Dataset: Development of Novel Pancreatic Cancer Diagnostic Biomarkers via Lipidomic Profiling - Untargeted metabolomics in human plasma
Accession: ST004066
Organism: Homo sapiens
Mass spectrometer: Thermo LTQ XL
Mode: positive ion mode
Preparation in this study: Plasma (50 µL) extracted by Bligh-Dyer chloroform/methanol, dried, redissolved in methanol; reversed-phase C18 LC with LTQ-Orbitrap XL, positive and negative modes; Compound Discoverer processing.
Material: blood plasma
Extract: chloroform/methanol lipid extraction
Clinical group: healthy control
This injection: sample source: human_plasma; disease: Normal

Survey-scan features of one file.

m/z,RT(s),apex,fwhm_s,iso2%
191.022,11,3.4e5,13,-
177.006,14,3.7e5,5,-
191.022,24,3.8e5,6,-
121.121,25,3.8e7,7,-
177.006,29,3.2e5,8,-
191.022,32,3.1e5,4,-
191.022,39,3.3e5,3,-
177.006,45,3.4e5,10,-
152.127,56,3.2e5,4,-
195.035,58,5.3e5,49,-
121.121,61,4.5e7,38,-
138.906,63,1.7e6,5,-
140.903,63,1.0e6,2,-
162.112,63,2.2e6,4,-
203.052,65,6.8e6,12,-
96.921,65,1.4e6,9,-
219.025,65,3.6e6,14,-
80.947,65,2.0e6,8,-
116.070,65,9.8e5,9,-
83.046,66,8.5e6,14,-
157.083,67,1.8e6,20,-
281.171,67,2.5e6,20,-
148.935,68,8.0e5,2,-
216.922,68,1.4e6,7,-
232.896,68,1.2e6,6,-
156.041,70,9.3e5,4,-
140.067,70,1.2e6,8,-
115.036,70,1.2e6,14,-
118.086,72,2.3e6,18,-
90.976,73,3.2e6,12,-
158.963,73,2.7e6,12,-
106.950,73,1.5e6,11,-
174.937,74,1.0e6,5,-
226.950,74,2.1e6,10,-
242.924,75,1.5e6,10,-
135.002,75,1.3e6,10,-
132.101,76,5.4e6,19,-
166.085,79,1.8e6,13,-
245.135,80,2.0e6,3,-
414.214,82,1.7e6,12,-
